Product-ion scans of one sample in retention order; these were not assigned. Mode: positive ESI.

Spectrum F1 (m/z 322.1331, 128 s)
(320.1365, 100)
(322.1328, 17)
(262.1329, 8)
(138.0907, 5)
(227.1510, 4)
(320.0826, 3)
(207.0922, 3)
(319.1373, 3)
(163.0235, 3)
(145.0611, 3)
(189.0445, 2)
(281.0406, 2)
(177.0404, 2)
(231.0564, 2)
(277.0927, 2)
(305.0824, 2)
(293.1607, 2)
(181.0421, 2)
(214.1037, 2)
(233.0688, 2)
(291.3432, 2)
(225.0644, 2)
(318.9961, 2)
(298.0301, 1)

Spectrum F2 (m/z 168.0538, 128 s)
(168.0543, 100)
(126.0444, 28)
(84.9601, 17)
(148.0569, 12)
(113.0352, 11)
(139.0514, 9)
(133.0342, 8)
(162.0087, 7)
(155.0510, 6)
(147.0365, 6)
(125.9673, 5)
(125.9858, 5)
(102.9700, 4)
(110.0354, 4)
(127.0044, 4)
(115.0094, 4)
(145.0161, 4)
(79.0564, 3)

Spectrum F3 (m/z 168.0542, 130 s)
(168.0541, 100)
(139.0516, 19)
(102.9696, 12)
(84.9589, 11)
(135.0361, 8)
(126.0407, 6)
(123.0796, 5)
(144.9604, 5)
(125.9833, 5)
(143.9680, 4)
(114.9698, 4)
(116.9656, 3)

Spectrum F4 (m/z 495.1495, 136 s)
(495.1494, 100)
(375.1960, 11)
(492.1748, 6)
(493.2501, 4)
(366.1970, 4)
(493.3010, 4)
(270.9798, 4)
(453.2043, 4)
(189.0211, 3)
(311.1790, 3)
(469.1350, 3)
(287.1526, 3)
(325.0705, 3)
(145.1011, 3)
(164.0880, 3)
(281.8870, 3)
(339.1360, 3)
(310.0735, 3)
(399.9723, 3)
(416.2774, 3)
(200.0990, 3)
(313.0715, 3)
(325.0919, 3)
(165.0547, 3)
(186.0869, 3)
(365.6666, 3)
(406.3250, 3)
(478.1873, 3)
(479.2391, 2)
(284.1235, 2)
(313.0964, 2)
(415.1970, 2)
(339.1719, 2)
(156.0771, 2)
(173.0484, 2)
(335.8595, 2)

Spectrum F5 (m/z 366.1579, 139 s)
(364.1643, 100)
(189.0439, 20)
(320.1581, 16)
(306.1805, 16)
(120.0587, 15)
(242.1548, 14)
(313.8479, 14)
(321.1938, 14)
(223.1536, 13)
(207.0627, 12)
(215.0573, 12)
(301.1620, 12)
(305.1404, 12)
(346.0921, 12)
(120.0341, 11)
(258.1204, 11)
(323.0834, 10)
(133.0667, 10)
(192.1172, 10)
(321.1337, 10)
(347.1453, 10)
(309.1202, 9)
(165.1038, 9)
(239.1676, 9)
(277.0920, 9)
(181.0341, 9)
(224.0068, 9)
(344.1859, 9)
(182.0761, 8)
(190.0439, 8)
(278.0980, 8)
(323.0078, 8)
(346.1478, 8)
(300.1283, 7)
(335.1164, 7)
(237.0939, 7)

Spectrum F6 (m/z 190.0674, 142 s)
(190.0678, 100)
(148.0580, 25)
(139.0523, 21)
(161.0626, 20)
(166.0766, 8)
(152.0561, 7)
(168.0546, 7)
(184.1165, 7)
(113.0927, 6)
(126.0465, 6)
(163.9971, 6)
(125.1048, 5)
(172.0342, 5)
(167.9737, 5)
(145.0179, 5)
(120.0807, 4)
(115.0007, 4)
(166.0057, 4)
(139.9802, 4)
(159.0339, 4)
(131.9608, 4)

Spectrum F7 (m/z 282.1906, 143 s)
(282.1933, 100)
(177.1075, 29)
(260.9628, 12)
(178.1125, 11)
(89.0571, 9)
(198.9570, 9)
(96.0453, 8)
(149.0463, 8)
(187.0505, 8)
(116.0748, 8)
(179.0508, 8)
(236.9075, 8)
(133.0779, 7)
(265.2552, 7)
(81.0318, 7)
(191.0771, 6)
(228.0925, 6)
(119.0428, 6)
(155.9724, 6)
(195.0342, 6)
(217.0889, 6)
(108.0884, 5)
(197.9964, 5)
(241.1166, 5)
(176.0906, 5)
(265.1536, 5)
(90.0652, 4)

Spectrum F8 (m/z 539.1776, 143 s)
(539.1752, 100)
(419.2264, 13)
(437.2281, 8)
(439.2471, 6)
(81.0724, 5)
(147.0692, 5)
(218.9291, 5)
(458.9251, 5)
(267.0963, 5)
(467.9676, 5)
(155.0696, 5)
(420.2242, 5)
(214.0820, 5)
(459.1472, 5)
(225.0464, 4)
(245.1360, 4)
(265.1084, 4)
(185.0954, 4)
(193.0472, 4)
(464.0279, 4)
(133.0860, 4)
(467.1559, 4)
(423.6808, 4)
(231.0627, 4)
(421.2248, 4)
(484.2329, 4)
(119.0505, 3)
(243.1161, 3)
(283.0514, 3)
(305.1587, 3)
(434.0059, 3)
(445.0692, 3)
(506.1600, 3)
(343.1431, 3)
(348.2749, 3)
(405.2108, 3)

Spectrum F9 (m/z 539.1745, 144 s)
(539.1763, 100)
(419.2267, 22)
(297.3649, 4)
(405.4863, 4)
(417.1279, 4)
(133.0809, 4)
(345.1461, 4)
(536.1582, 4)
(140.0689, 4)
(390.0546, 4)
(402.4294, 3)
(523.2575, 3)
(315.0663, 3)
(397.1621, 3)
(420.2303, 3)
(166.9699, 3)
(232.1131, 3)
(309.1286, 3)
(469.1381, 3)
(394.0300, 3)
(305.1662, 3)
(362.0458, 3)
(142.0605, 3)
(219.0298, 3)
(346.1458, 3)
(465.1102, 3)
(173.0848, 3)
(301.1256, 3)
(437.2462, 3)
(471.9474, 3)
(454.9731, 2)
(200.0872, 2)
(327.0412, 2)
(390.0899, 2)
(409.1514, 2)
(360.1407, 2)

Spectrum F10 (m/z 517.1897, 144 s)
(437.2368, 100)
(438.2423, 26)
(515.1947, 11)
(216.1380, 9)
(498.1854, 9)
(325.1691, 8)
(133.0845, 8)
(299.0688, 7)
(233.9186, 7)
(318.1305, 7)
(329.1746, 7)
(183.1128, 6)
(220.0834, 6)
(280.0354, 6)
(438.1900, 6)
(174.1004, 6)
(503.1874, 6)
(180.9437, 6)
(260.9958, 6)
(434.9919, 6)
(439.2390, 6)
(484.1208, 6)
(217.0913, 5)
(213.0062, 5)
(433.2981, 5)
(506.5632, 5)
(413.9091, 5)
(467.2373, 5)
(500.8982, 5)
(439.1774, 5)
(350.0691, 5)
(281.0990, 4)
(473.0321, 4)
(328.1965, 4)
(223.1533, 4)
(297.0672, 4)

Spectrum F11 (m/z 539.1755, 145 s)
(539.1724, 100)
(419.2267, 12)
(377.1449, 11)
(378.1432, 6)
(395.1347, 4)
(532.6096, 4)
(179.0587, 4)
(341.1322, 4)
(437.2269, 3)
(372.3828, 3)
(323.9073, 3)
(384.8815, 3)
(537.1458, 3)
(239.0838, 3)
(116.0747, 3)
(140.0682, 3)
(521.3250, 3)
(339.1219, 3)
(422.9377, 3)
(183.0934, 3)
(259.9592, 3)
(321.0163, 3)
(414.0061, 3)
(226.0702, 3)
(309.0732, 3)
(362.0974, 3)
(359.1122, 3)
(144.0419, 2)
(523.6279, 2)
(531.0627, 2)
(453.1600, 2)
(278.9438, 2)
(294.1046, 2)
(381.2563, 2)
(422.9974, 2)
(480.9636, 2)

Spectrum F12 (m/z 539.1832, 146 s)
(377.1497, 100)
(479.1017, 79)
(505.1817, 79)
(536.1725, 79)
(139.0463, 72)
(235.9854, 70)
(275.0969, 67)
(219.0375, 65)
(251.9518, 63)
(184.0801, 61)
(420.9720, 61)
(466.2154, 61)
(537.2784, 60)
(514.0742, 58)
(274.9827, 56)
(171.1519, 54)
(364.8634, 53)
(402.8278, 53)
(419.2246, 53)
(480.1081, 53)
(140.0694, 49)
(142.9369, 47)
(209.1220, 47)
(327.0785, 44)
(530.6164, 44)
(172.0865, 42)
(251.0543, 42)
(296.9976, 42)
(362.1864, 42)
(146.9228, 40)
(282.1203, 40)
(295.0086, 40)
(419.2065, 40)
(421.0855, 40)
(109.0224, 39)
(358.1225, 39)

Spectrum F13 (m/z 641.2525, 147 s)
(371.2265, 100)
(133.0858, 27)
(89.0603, 18)
(372.2289, 15)
(156.0097, 15)
(271.0317, 13)
(177.1112, 12)
(134.0891, 4)
(157.0170, 3)
(272.0340, 2)
(90.0643, 2)
(237.0094, 2)
(273.0361, 2)
(158.0063, 2)
(283.1721, 2)
(327.2007, 2)
(353.2166, 1)
(135.1009, 1)
(165.9970, 1)
(607.1113, 1)
(633.4905, 1)
(638.2745, 1)
(465.9736, 1)
(178.1156, 1)
(307.1414, 1)
(490.2618, 1)
(265.1590, 1)
(368.1768, 1)
(370.9669, 1)
(627.3279, 1)
(415.1956, 1)
(139.0307, 1)
(221.1369, 1)
(478.6772, 1)
(580.5051, 1)
(600.9924, 1)

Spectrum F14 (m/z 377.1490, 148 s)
(377.1456, 100)
(243.0864, 65)
(172.0871, 17)
(244.0906, 14)
(216.0722, 6)
(359.1341, 6)
(198.0631, 5)
(258.1098, 4)
(335.0326, 4)
(200.0799, 4)
(342.9104, 4)
(75.0490, 4)
(146.0823, 3)
(272.1722, 3)
(218.0982, 3)
(215.1214, 3)
(279.1136, 3)
(198.1085, 3)
(225.0785, 3)
(368.0260, 3)
(234.1637, 3)
(359.2390, 3)
(145.0787, 3)
(205.0820, 3)
(99.0441, 3)
(147.0894, 3)
(332.0937, 3)
(259.0525, 3)
(340.6681, 3)
(140.0732, 3)
(375.2255, 3)
(197.0954, 2)
(225.2307, 2)
(232.0576, 2)
(318.0725, 2)
(150.1406, 2)

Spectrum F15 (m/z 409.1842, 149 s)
(407.1887, 100)
(349.1837, 14)
(409.1875, 10)
(350.1889, 2)

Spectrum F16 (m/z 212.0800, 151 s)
(212.0798, 100)
(183.0782, 58)
(185.0702, 20)
(161.0605, 15)
(153.9606, 10)
(191.0705, 10)
(91.0763, 10)
(131.9320, 10)
(148.0584, 9)
(140.0081, 9)
(184.0342, 8)
(170.9356, 8)
(107.0845, 8)
(163.0272, 8)
(182.0384, 7)
(195.1250, 7)
(165.0327, 5)
(177.0280, 5)

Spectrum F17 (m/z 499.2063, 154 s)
(453.1991, 100)
(251.0777, 24)
(454.2029, 19)
(277.0916, 15)
(207.0530, 14)
(497.2625, 12)
(436.9287, 7)
(453.1382, 7)
(365.1495, 6)
(259.0886, 6)
(437.2417, 6)
(137.0614, 5)
(321.1310, 5)
(457.2025, 5)
(125.0903, 4)
(409.1490, 4)
(275.1303, 4)
(337.1304, 4)
(188.1050, 4)
(294.0233, 4)
(479.2530, 4)
(219.0111, 4)
(263.1433, 4)
(355.1259, 4)
(497.1888, 4)
(176.0155, 4)
(274.1238, 4)
(249.0645, 4)
(433.8271, 4)
(447.1667, 4)
(145.0156, 3)
(171.0297, 3)
(395.0893, 3)
(414.4318, 3)
(138.9701, 3)
(163.0276, 3)

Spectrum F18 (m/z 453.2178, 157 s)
(451.2147, 100)
(393.2096, 17)
(453.2146, 8)
(394.2112, 2)

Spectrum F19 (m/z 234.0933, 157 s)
(234.0925, 100)
(183.0759, 18)
(205.0897, 13)
(207.0510, 10)
(161.0688, 9)
(205.0195, 8)
(84.9589, 6)
(148.0333, 6)
(221.0718, 6)
(118.0486, 5)
(132.0393, 5)
(146.0394, 5)
(160.0468, 5)
(163.0762, 5)
(184.0791, 5)
(187.9950, 5)
(155.0390, 5)
(211.0554, 5)
(182.0548, 4)
(202.9660, 4)
(190.0623, 4)
(225.0583, 3)
(177.0379, 3)
(181.0311, 3)
(139.0511, 3)
(210.0192, 3)

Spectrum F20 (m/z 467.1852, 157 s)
(465.1927, 100)
(467.1865, 74)
(407.1856, 20)
(409.1101, 7)
(221.0729, 6)
(410.9065, 6)
(247.9478, 6)
(172.0745, 5)
(274.8945, 5)
(450.1916, 5)
(201.0905, 5)
(408.1852, 5)
(223.0892, 5)
(452.1010, 5)
(249.0747, 5)
(448.1929, 5)
(272.0860, 4)
(459.0762, 4)
(227.1046, 4)
(259.1324, 4)
(365.1435, 4)
(312.8657, 4)
(349.1895, 4)
(362.8082, 4)
(207.0559, 4)
(264.0964, 4)
(321.1047, 4)
(326.0905, 4)
(391.2260, 4)
(464.2350, 4)
(246.1553, 4)
(404.1975, 4)
(412.1736, 4)
(190.1221, 3)
(205.0973, 3)
(431.1927, 3)

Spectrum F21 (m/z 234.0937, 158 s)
(234.0929, 100)
(161.0641, 35)
(139.0532, 21)
(142.0419, 19)
(205.0948, 18)
(138.0316, 11)
(206.0187, 10)
(215.1048, 10)
(162.0609, 10)
(148.0590, 9)
(152.0562, 9)
(181.9789, 9)
(206.9679, 9)
(103.0375, 8)
(221.0365, 8)
(203.1367, 8)
(156.0988, 7)
(130.0726, 7)
(210.9449, 7)
(219.9348, 7)
(231.0342, 7)
(151.0265, 7)
(173.8766, 6)
(213.0603, 6)
(194.9501, 6)
(217.0478, 5)
(145.0193, 4)

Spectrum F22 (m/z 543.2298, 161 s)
(497.2294, 100)
(498.2302, 22)
(207.0540, 15)
(541.2859, 12)
(277.0966, 11)
(189.0436, 10)
(499.2330, 8)
(233.0679, 8)
(251.0797, 8)
(409.1732, 5)
(481.2640, 5)
(365.1474, 5)
(348.1479, 4)
(495.8303, 4)
(203.1002, 4)
(215.1386, 4)
(278.0992, 3)
(303.1081, 3)
(96.0459, 3)
(127.0805, 3)
(280.0970, 3)
(372.1462, 3)
(414.7032, 3)
(490.8461, 3)
(308.1421, 3)
(327.2088, 3)
(363.1025, 3)
(387.1669, 2)
(341.1275, 2)
(89.0602, 2)
(145.0141, 2)
(163.0098, 2)
(228.1362, 2)
(410.1641, 2)
(419.6591, 2)
(437.1083, 2)

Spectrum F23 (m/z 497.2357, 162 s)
(495.2412, 100)
(497.2367, 49)
(437.2368, 10)
(438.2406, 3)

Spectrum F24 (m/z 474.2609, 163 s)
(459.2795, 100)
(133.0855, 41)
(89.0596, 39)
(177.1117, 18)
(460.2826, 15)
(221.1369, 6)
(265.1640, 3)
(103.0385, 3)
(87.0441, 3)
(415.2547, 2)
(371.2270, 2)
(309.1884, 2)
(327.2023, 2)
(134.0900, 2)
(353.2149, 2)
(175.0963, 1)
(131.0697, 1)
(178.1150, 1)
(283.1733, 1)
(441.2707, 1)
(239.1491, 1)

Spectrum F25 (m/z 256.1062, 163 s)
(256.1054, 100)
(205.0896, 17)
(174.0767, 16)
(234.0943, 14)
(183.0807, 9)
(239.1485, 9)
(161.0666, 9)
(181.0616, 8)
(205.0218, 8)
(203.0721, 7)
(159.0460, 7)
(233.0648, 7)
(135.1088, 6)
(160.0416, 6)
(167.0675, 6)
(180.9770, 6)
(226.0867, 6)
(126.0447, 5)
(179.0003, 5)
(187.0068, 5)
(161.0423, 5)
(180.0092, 5)
(227.0983, 5)
(252.0791, 5)
(221.0714, 5)
(251.0687, 5)
(146.0597, 5)
(176.0001, 5)
(96.0830, 4)
(181.1023, 4)
(219.0306, 4)
(231.0338, 4)
(189.0446, 3)
(168.0957, 3)

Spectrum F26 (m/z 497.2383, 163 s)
(495.2406, 100)
(437.2340, 12)
(497.2380, 11)
(438.2373, 2)

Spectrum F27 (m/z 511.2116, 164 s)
(509.2206, 100)
(511.2103, 22)
(451.2146, 8)
(452.2177, 4)
(393.2162, 3)
(452.7644, 2)
(187.0810, 2)
(374.0535, 2)
(307.1548, 2)
(418.1708, 2)
(429.1987, 2)
(364.0454, 2)
(253.0556, 2)
(207.0546, 2)
(314.1675, 2)
(122.0582, 2)
(409.1902, 2)
(491.2348, 2)
(90.0656, 1)
(197.0869, 1)
(391.1508, 1)
(313.0596, 1)
(348.2322, 1)
(397.9524, 1)
(198.0917, 1)
(219.1189, 1)
(249.1181, 1)
(253.0754, 1)
(416.1950, 1)
(453.2249, 1)
(195.0958, 1)
(215.1455, 1)
(388.8335, 1)
(130.0674, 1)
(251.0810, 1)
(299.1075, 1)

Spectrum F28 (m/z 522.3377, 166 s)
(503.3060, 100)
(520.3328, 92)
(133.0856, 48)
(89.0597, 44)
(177.1116, 23)
(504.3094, 22)
(221.1381, 7)
(505.3118, 5)
(522.3372, 5)
(265.1639, 4)
(87.0437, 4)
(134.0894, 3)
(459.2813, 3)
(309.1901, 3)
(415.2523, 3)
(131.0697, 2)
(353.2174, 2)
(283.1743, 2)
(175.0975, 2)
(90.0630, 2)
(178.1153, 2)
(327.2013, 1)
(371.2269, 1)
(397.2419, 1)

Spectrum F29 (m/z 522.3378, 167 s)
(503.3063, 100)
(520.3323, 94)
(89.0598, 53)
(133.0855, 53)
(177.1116, 23)
(504.3094, 23)
(221.1375, 7)
(505.3115, 5)
(522.3382, 5)
(265.1633, 4)
(87.0438, 4)
(459.2793, 3)
(134.0890, 3)
(309.1909, 3)
(131.0706, 3)
(415.2521, 2)
(353.2168, 2)
(175.0962, 2)
(90.0638, 2)
(178.1159, 2)
(283.1750, 1)
(327.1991, 1)
(397.2405, 1)
(371.2280, 1)
(107.0699, 1)

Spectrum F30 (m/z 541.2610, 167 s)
(541.2621, 100)
(539.2654, 22)
(481.2642, 4)
(89.0590, 1)
(261.1098, 1)
(238.7300, 1)
(505.3146, 1)
(460.3148, 1)
(290.1507, 1)
(177.1107, 1)
(438.8101, 1)
(305.1532, 1)
(215.1384, 1)
(117.0518, 1)
(233.0710, 1)
(266.1527, 1)
(196.1055, 1)
(516.5082, 1)
(121.0885, 1)
(319.1956, 1)
(510.0011, 1)
(539.1329, 1)
(129.0539, 1)
(292.1290, 1)
(303.1418, 1)
(423.1368, 1)
(529.2037, 1)
(267.1227, 1)
(395.8073, 1)
(461.0380, 1)
(315.0172, 1)
(331.1672, 1)
(482.2662, 1)
(87.0432, 1)
(295.0486, 1)
(328.1897, 1)

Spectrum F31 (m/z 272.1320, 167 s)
(249.1174, 100)
(251.0812, 66)
(207.0544, 55)
(227.1033, 42)
(233.0703, 39)
(161.0675, 26)
(145.0171, 25)
(272.1329, 24)
(183.0780, 20)
(205.0900, 20)
(196.0879, 19)
(163.0290, 17)
(174.0710, 12)
(218.0942, 10)
(139.0521, 9)
(205.0385, 9)
(181.0392, 8)
(240.1168, 8)
(252.0848, 7)
(215.0589, 6)
(172.0753, 6)
(208.0584, 6)
(259.0683, 6)
(189.0411, 6)
(221.0719, 5)
(199.0536, 5)
(203.1273, 5)
(225.0664, 4)
(155.9985, 4)
(213.0328, 4)
(258.8563, 4)
(148.0612, 4)

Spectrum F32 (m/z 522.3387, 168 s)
(503.3063, 100)
(520.3327, 94)
(133.0856, 50)
(89.0598, 47)
(177.1116, 22)
(504.3091, 22)
(221.1377, 7)
(522.3368, 6)
(505.3124, 5)
(87.0442, 3)
(134.0882, 3)
(309.1905, 3)
(265.1631, 3)
(459.2813, 3)
(131.0701, 2)
(415.2556, 2)
(353.2180, 2)
(397.2423, 2)
(178.1142, 2)
(371.2269, 2)
(90.0633, 2)
(327.1989, 1)
(283.1748, 1)
(175.0981, 1)

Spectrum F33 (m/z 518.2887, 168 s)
(503.3056, 100)
(89.0597, 41)
(133.0856, 40)
(177.1116, 20)
(504.3096, 15)
(221.1371, 6)
(265.1630, 4)
(87.0435, 3)
(309.1894, 3)
(134.0885, 2)
(131.0707, 2)
(103.0393, 2)
(459.2787, 2)
(415.2536, 2)
(175.0964, 2)
(505.3113, 2)
(353.2173, 2)
(397.2428, 1)
(178.1156, 1)
(90.0638, 1)
(327.2002, 1)

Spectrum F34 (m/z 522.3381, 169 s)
(503.3065, 100)
(520.3333, 90)
(89.0597, 46)
(133.0857, 46)
(504.3107, 22)
(177.1119, 20)
(221.1378, 6)
(505.3112, 5)
(522.3408, 5)
(265.1638, 3)
(459.2805, 3)
(90.0626, 3)
(309.1893, 3)
(415.2551, 3)
(134.0884, 3)
(87.0443, 3)
(178.1147, 2)
(131.0709, 2)
(327.2029, 1)
(175.0969, 1)
(353.2152, 1)
(283.1763, 1)
(371.2283, 1)

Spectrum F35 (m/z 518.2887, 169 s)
(503.3062, 100)
(133.0857, 48)
(89.0598, 41)
(177.1127, 21)
(504.3088, 15)
(221.1383, 8)
(103.0388, 4)
(265.1644, 4)
(309.1906, 3)
(87.0440, 3)
(459.2810, 3)
(415.2511, 2)
(90.0630, 2)
(134.0882, 2)
(235.1173, 2)
(327.1978, 2)
(283.1746, 2)
(147.0638, 2)
(518.2874, 2)
(353.2144, 2)
(175.0963, 2)
(485.2972, 1)
(131.0693, 1)
(178.1161, 1)
(505.3120, 1)
(191.0885, 1)
(371.2249, 1)
(397.2375, 1)
(107.0695, 1)

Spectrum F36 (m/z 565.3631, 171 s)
(547.3326, 100)
(133.0856, 64)
(89.0598, 63)
(565.3624, 48)
(548.3359, 28)
(177.1120, 27)
(549.3388, 8)
(221.1378, 6)
(87.0440, 5)
(134.0889, 4)
(265.1651, 3)
(175.0963, 3)
(309.1903, 3)
(131.0692, 3)
(353.2164, 2)
(178.1151, 2)
(90.0631, 2)
(503.3081, 2)
(459.2794, 2)
(283.1765, 2)
(107.0710, 1)
(529.3210, 1)
(222.1414, 1)
(239.1494, 1)
(397.2417, 1)
(415.2562, 1)

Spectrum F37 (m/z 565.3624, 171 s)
(547.3323, 100)
(133.0856, 45)
(565.3621, 43)
(89.0597, 37)
(548.3358, 27)
(177.1117, 20)
(221.1382, 7)
(549.3396, 5)
(265.1652, 4)
(87.0441, 3)
(353.2152, 3)
(309.1893, 3)
(134.0888, 3)
(131.0703, 3)
(503.3043, 2)
(175.0963, 2)
(178.1151, 2)
(327.2019, 2)
(397.2421, 2)
(90.0625, 2)
(459.2816, 2)
(283.1751, 2)
(441.2711, 1)
(415.2532, 1)
(371.2283, 1)

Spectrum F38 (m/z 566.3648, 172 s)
(564.3588, 100)
(547.3326, 67)
(133.0858, 32)
(89.0598, 31)
(548.3354, 18)
(177.1115, 15)
(566.3651, 7)
(221.1376, 5)
(549.3383, 4)
(265.1628, 3)
(87.0440, 3)
(309.1892, 3)
(134.0889, 2)
(131.0695, 2)
(503.3074, 2)
(353.2178, 2)
(178.1154, 1)
(175.0966, 1)
(90.0630, 1)
(397.2427, 1)
(459.2782, 1)

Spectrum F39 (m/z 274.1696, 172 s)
(89.0607, 100)
(133.0857, 55)
(177.1102, 46)
(80.0551, 23)
(170.0612, 18)
(221.1382, 18)
(155.1025, 16)
(80.0829, 13)
(102.0765, 12)
(124.0753, 12)
(151.0983, 10)
(102.0695, 10)
(251.0916, 9)
(164.1021, 9)
(204.1375, 9)
(178.1119, 9)
(240.1064, 9)
(117.0721, 9)
(169.1062, 9)
(168.1068, 8)
(224.1054, 8)
(272.1159, 8)
(148.0980, 7)
(195.1204, 6)
(255.0984, 6)

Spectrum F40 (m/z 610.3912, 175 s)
(608.3856, 100)
(591.3591, 42)
(133.0859, 23)
(89.0599, 22)
(592.3619, 13)
(177.1119, 9)
(610.3913, 7)
(221.1378, 3)
(593.3641, 2)
(87.0443, 2)
(265.1638, 1)
(175.0945, 1)
(134.0883, 1)
(309.1908, 1)
(178.1150, 1)
(90.0633, 1)
(131.0713, 1)

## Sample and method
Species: Homo sapiens
Acquired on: maXis
Study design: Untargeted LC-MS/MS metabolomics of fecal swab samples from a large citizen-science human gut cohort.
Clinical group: unhealthy (not otherwise specified)
Material: feces
Extract: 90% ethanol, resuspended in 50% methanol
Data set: AmericanGut3K dataset
Repository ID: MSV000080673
